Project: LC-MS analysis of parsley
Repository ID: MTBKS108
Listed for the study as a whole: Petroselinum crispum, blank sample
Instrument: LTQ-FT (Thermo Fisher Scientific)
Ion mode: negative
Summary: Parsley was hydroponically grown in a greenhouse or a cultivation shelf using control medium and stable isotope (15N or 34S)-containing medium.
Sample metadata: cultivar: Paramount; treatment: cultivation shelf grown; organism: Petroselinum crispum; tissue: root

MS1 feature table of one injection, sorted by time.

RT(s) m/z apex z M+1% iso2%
2099 349.1631 1.6e4 - - -
2099 966.3191 1.5e4 - - -
2099 441.1735 1.1e4 - - -
2103 437.1668 2.3e4 - - -
2103 133.0484 6.1e3 - - -
2108 1083.3394 8.3e4 1 50 -
2108 595.1683 1.7e4 - - -
2112 765.1483 1.6e4 - - -
2112 575.1538 1.6e4 - - -
2112 474.1901 1.6e4 - - -
2112 962.2646 1.1e4 - - -
2112 516.9795 1.0e4 - - -
2112 665.0921 7.6e3 - - -
2112 207.0508 6.6e3 - - -
2115 433.1350 1.6e4 - - -
2115 539.1993 1.6e4 - - -
2115 563.2351 1.1e4 - - -
2115 479.2474 9.5e3 - - -
2119 495.1726 5.6e4 1 24 -
2123 476.2072 5.8e4 - - -
2123 579.1918 3.3e4 - - -
2123 603.1563 2.5e4 - - -
2123 589.1769 1.4e4 - - -
2123 551.1732 1.4e4 - - -
2123 365.1392 1.3e4 - - -
2123 443.1194 8.2e3 - - -
2126 285.0615 3.6e4 - - -
2126 455.0961 2.2e4 - - -
2126 597.1812 1.2e4 - - -
2130 661.1970 7.5e4 1 31 -
2130 505.1914 5.1e4 1 26 -
2130 659.2346 3.6e4 - - -
2130 587.2544 3.0e4 - - -
2130 455.1767 3.0e4 - - -
2130 549.1251 2.7e4 - - -
2130 595.1271 2.6e4 - - -
2130 527.2346 2.2e4 - - -
2130 356.1201 1.4e4 - - -
2130 339.1291 1.1e4 - - -
2130 1122.3681 9.4e3 - - -
